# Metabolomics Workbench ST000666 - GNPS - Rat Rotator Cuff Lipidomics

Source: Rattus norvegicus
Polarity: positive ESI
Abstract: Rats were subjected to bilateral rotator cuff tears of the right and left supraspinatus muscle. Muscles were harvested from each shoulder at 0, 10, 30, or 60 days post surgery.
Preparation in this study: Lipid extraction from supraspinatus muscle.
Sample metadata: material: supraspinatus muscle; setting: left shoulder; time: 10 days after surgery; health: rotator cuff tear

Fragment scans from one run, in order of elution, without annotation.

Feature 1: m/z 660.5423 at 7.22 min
mz,intensity
660.5423,100
338.2761,45
643.5278,42
339.2816,23
337.2722,22
287.2343,15
362.2763,13
288.2390,12
643.4631,9
340.2893,8
339.2976,7
147.1164,6
625.5046,5
270.2354,5
363.2882,5
133.1026,4
341.2843,4
341.3052,4
361.2705,3
360.2524,3
340.2727,3
642.5244,3
625.5328,3
270.2481,3
151.1508,3
202.1671,2
201.1616,2
157.0968,2
175.1079,2
171.1172,2
159.1156,2
145.1157,2

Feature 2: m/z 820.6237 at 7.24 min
mz,intensity
820.6196,100
762.5983,67
184.0730,23
802.6152,7

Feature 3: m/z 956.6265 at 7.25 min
mz,intensity
762.5980,100
820.6188,28
956.6253,20
184.0727,16

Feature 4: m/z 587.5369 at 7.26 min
mz,intensity
587.5378,100
445.3678,22
307.2973,18
135.1151,8
305.2901,5
69.0718,3
289.2858,3
245.2211,3
81.0720,3
175.1044,2
97.1036,2
57.0782,2
139.0864,2
69.0378,2
67.0632,2
417.3718,2
95.0879,2
165.1673,1
163.1449,1
55.0614,1
375.2951,1
263.2404,1

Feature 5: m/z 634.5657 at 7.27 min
mz,intensity
617.5126,100
337.2742,98
599.5018,76
339.2898,11
335.2594,8

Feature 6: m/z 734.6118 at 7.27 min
mz,intensity
732.5876,100
184.0729,66
599.5037,15
617.5092,12
337.2728,12
634.5403,10

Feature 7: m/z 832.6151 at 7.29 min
mz,intensity
811.6666,100
184.0736,81
832.6104,66
811.5940,16
628.5404,6
752.5290,6
774.6006,5
793.6580,4

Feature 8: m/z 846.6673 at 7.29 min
mz,intensity
788.6141,100
846.6665,22
184.0735,12

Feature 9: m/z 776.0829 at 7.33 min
mz,intensity
742.5438,100
579.5308,97
720.5525,28
184.0729,16
601.5163,11
699.5007,6
385.2745,5

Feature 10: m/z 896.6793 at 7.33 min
mz,intensity
838.6285,100
742.5394,26
579.5331,22
184.0732,20
896.6776,18
775.6013,14
776.5564,7
775.6531,7
775.5565,6
720.5523,6

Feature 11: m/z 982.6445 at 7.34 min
mz,intensity
788.6143,100
982.6452,36
838.6273,13
184.0735,10

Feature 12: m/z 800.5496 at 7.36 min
mz,intensity
791.6196,100
184.0732,30
757.5108,12
386.2768,7
385.2726,6
659.5377,5
790.6181,5

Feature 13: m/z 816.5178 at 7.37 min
mz,intensity
814.6307,100
184.0734,48
758.5675,8
185.0764,5

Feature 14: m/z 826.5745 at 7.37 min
mz,intensity
816.6356,100
814.6276,29
184.0736,18
197.0797,7
816.5228,7
808.5880,7
815.6313,6
758.5701,5

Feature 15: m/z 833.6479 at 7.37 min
mz,intensity
833.6445,100
826.6094,60
816.6357,26
774.5760,16
650.5803,10
814.6309,7
184.0733,6
808.5909,3

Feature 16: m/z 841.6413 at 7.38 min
mz,intensity
833.6438,100
841.6366,42
774.5717,19
826.6087,15
650.5835,13
783.5687,12
184.0730,7
816.6385,7

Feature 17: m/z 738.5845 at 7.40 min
mz,intensity
313.2732,100
658.5385,73
624.6044,27
738.5786,24
385.2737,18
641.5126,18
623.5013,11
311.2378,9
293.2246,6

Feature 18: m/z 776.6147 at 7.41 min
mz,intensity
776.6083,100
605.5487,75
746.5745,20
184.0731,16
385.2728,14
392.2915,6
635.5371,4

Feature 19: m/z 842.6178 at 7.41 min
mz,intensity
655.5646,100
796.5988,79
842.6082,16
184.0729,8
776.6138,5
784.5843,5

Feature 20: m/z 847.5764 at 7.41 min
mz,intensity
789.6180,100
655.5636,39
796.5969,36
842.5891,21
184.0730,15
662.6141,9
788.6165,8
784.5832,5

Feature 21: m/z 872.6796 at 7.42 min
mz,intensity
789.6166,100
814.6301,75
847.5825,37
872.6744,29
184.0726,21
847.6625,16
796.5997,15
655.5661,12
788.6121,7
662.6143,6
687.6237,6
847.6308,5

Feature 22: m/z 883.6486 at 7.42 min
mz,intensity
814.6313,100
789.6176,51
883.6538,35
872.6697,26
847.6501,15
184.0726,14
847.5861,10
655.5662,6
796.6094,5
687.6378,5

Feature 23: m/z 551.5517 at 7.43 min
mz,intensity
264.2685,100
530.5223,50
195.0350,35
217.0171,28
266.2746,13
265.2721,10
530.4211,6
533.5350,6

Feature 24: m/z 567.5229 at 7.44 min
mz,intensity
549.5425,100
264.2686,32
265.2718,28
531.5317,9

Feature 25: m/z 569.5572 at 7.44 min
mz,intensity
549.5431,100
265.2716,51
264.2684,47
567.5552,13
551.5479,11
531.5305,10
283.2835,8
282.2784,7
253.2696,5
252.2691,4

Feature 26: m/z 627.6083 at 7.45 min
mz,intensity
549.4873,100
313.2743,33
584.5261,28
587.5034,27
311.2575,22
339.2905,15
627.6052,15
337.2741,10
285.2435,10
622.5402,9
325.2735,9
549.5391,9
605.5118,8
567.4993,6
549.5606,6
59.0646,5

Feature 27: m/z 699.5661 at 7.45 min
mz,intensity
663.4932,100
549.4929,34
641.5065,22
313.2741,11
627.5238,9
627.4851,7
584.5206,6
641.5419,6
587.4956,5
311.2371,5
549.5508,4
311.2539,4
627.5500,4

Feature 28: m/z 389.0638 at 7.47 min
mz,intensity
195.0361,100
371.0540,24
116.9683,13
389.0638,5

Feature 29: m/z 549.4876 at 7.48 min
mz,intensity
549.4859,100
217.0174,49
264.2687,29
265.2724,26
195.0350,17
371.0544,11
411.0448,7
531.5342,7
283.2825,5
282.2784,4
389.0633,4
252.2673,3
253.2715,3
519.5259,2

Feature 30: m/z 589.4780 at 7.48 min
mz,intensity
549.4865,100
589.4764,66
549.5406,43
265.2710,23
264.2679,23
217.0171,10
371.0547,5

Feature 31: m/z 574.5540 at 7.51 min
mz,intensity
313.2738,100
574.5541,46
262.2538,27
556.5424,6

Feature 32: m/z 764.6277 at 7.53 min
mz,intensity
742.5731,100
689.5092,82
184.0725,48
337.2745,25
725.5624,23
617.5042,19
406.3081,14
601.5529,11
185.0753,11
623.5053,5
579.5280,4
740.2378,4
186.0769,4

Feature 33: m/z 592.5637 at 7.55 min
mz,intensity
574.5529,100
311.2565,65
262.2527,57
592.5721,15
556.5403,8
280.2618,8
544.5397,8
250.2518,6
264.2643,6

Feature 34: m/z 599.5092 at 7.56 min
mz,intensity
599.5076,100
574.5543,74
262.2534,52
311.2599,27
592.5685,18
556.5444,9
280.2644,6
564.5119,5
264.2670,4
250.2528,4
339.2871,4
313.2694,3
299.2574,3

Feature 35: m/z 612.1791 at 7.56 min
mz,intensity
576.5040,100
599.5131,92
612.1789,49
314.2765,49
313.2732,48
338.2773,43
574.5531,39
337.2723,34
262.2522,16
311.2582,12
577.5098,12
357.0667,12
339.2830,10
592.5587,7
355.0712,6
340.2897,5
594.5161,5
556.5392,5
312.2601,4

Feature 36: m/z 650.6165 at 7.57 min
mz,intensity
639.4946,100
639.6124,92
615.4965,66
379.2833,35
634.5412,25
313.2729,24
353.2666,22
617.5175,15
573.4875,13
650.6169,12
599.4968,9
312.3003,9
283.2617,8
311.2944,8
361.2742,6
284.2654,5
633.5028,4

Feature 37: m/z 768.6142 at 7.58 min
mz,intensity
721.5042,100
627.5314,14
709.5118,13

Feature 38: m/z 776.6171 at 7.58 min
mz,intensity
776.6101,100
768.5820,53
721.5040,23
184.0726,18
709.5095,14
627.5314,12
385.2716,9
392.2907,5
635.5381,2

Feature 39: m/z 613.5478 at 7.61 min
mz,intensity
607.3877,100
495.2645,77
551.3262,54
439.2028,29
613.5400,16
563.5429,15
578.5087,14
383.1421,13
575.5001,11
593.5165,9
327.0802,7
313.2752,7
337.2739,6
315.2819,5
339.2794,4

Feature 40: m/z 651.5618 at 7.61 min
mz,intensity
601.5173,100
339.2891,83
337.2735,73
619.5261,9
636.5496,6
263.2366,4
